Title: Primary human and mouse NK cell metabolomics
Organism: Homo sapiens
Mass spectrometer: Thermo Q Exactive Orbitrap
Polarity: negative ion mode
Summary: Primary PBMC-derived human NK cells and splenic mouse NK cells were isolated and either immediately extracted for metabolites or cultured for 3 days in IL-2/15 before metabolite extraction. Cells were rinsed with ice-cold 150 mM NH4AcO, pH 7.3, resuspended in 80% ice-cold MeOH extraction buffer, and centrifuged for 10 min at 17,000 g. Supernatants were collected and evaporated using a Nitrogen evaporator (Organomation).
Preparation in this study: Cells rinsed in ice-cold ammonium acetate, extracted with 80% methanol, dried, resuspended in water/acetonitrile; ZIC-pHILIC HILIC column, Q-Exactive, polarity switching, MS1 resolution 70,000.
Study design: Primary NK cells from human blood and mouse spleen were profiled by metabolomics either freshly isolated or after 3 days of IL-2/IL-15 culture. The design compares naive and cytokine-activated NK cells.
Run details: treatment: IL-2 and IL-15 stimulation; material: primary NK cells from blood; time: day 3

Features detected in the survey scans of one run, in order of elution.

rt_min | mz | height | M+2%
12.18 | 381.201 | 1.9e4 | -
12.18 | 112.086 | 1.9e4 | -
12.18 | 216.123 | 1.8e4 | -
12.18 | 240.142 | 1.8e4 | -
12.18 | 271.226 | 1.6e4 | -
12.18 | 407.152 | 1.6e4 | -
12.18 | 155.070 | 1.5e4 | -
12.18 | 233.082 | 1.3e4 | -
12.18 | 279.231 | 1.1e4 | -
12.18 | 99.007 | 9.7e3 | -
12.18 | 94.028 | 9.2e3 | -
12.18 | 111.043 | 8.9e3 | -
12.23 | 213.083 | 1.5e5 | 16
12.23 | 229.060 | 1.2e5 | -
12.23 | 391.165 | 1.1e5 | 15
12.23 | 258.081 | 9.3e4 | -
12.23 | 114.054 | 8.3e4 | -
12.23 | 132.078 | 6.9e4 | -
12.23 | 587.272 | 6.8e4 | -
12.23 | 196.056 | 6.2e4 | -
12.23 | 173.093 | 5.8e4 | -
12.23 | 211.059 | 5.3e4 | -
12.23 | 251.093 | 5.0e4 | -
12.23 | 580.282 | 4.4e4 | -
12.23 | 489.155 | 4.2e4 | -
12.23 | 433.172 | 3.6e4 | -
12.23 | 205.056 | 3.2e4 | -
12.23 | 754.394 | 2.8e4 | -
12.23 | 212.034 | 2.7e4 | -
12.23 | 273.028 | 2.6e4 | -
12.23 | 307.149 | 2.2e4 | -
12.23 | 170.080 | 2.1e4 | -
12.23 | 187.060 | 2.0e4 | -
12.23 | 113.070 | 1.7e4 | -
12.23 | 201.075 | 1.5e4 | -
12.23 | 224.081 | 1.5e4 | -
12.23 | 271.073 | 1.3e4 | -
12.23 | 205.158 | 1.3e4 | -
12.23 | 125.899 | 1.3e4 | -
12.23 | 226.107 | 1.3e4 | -
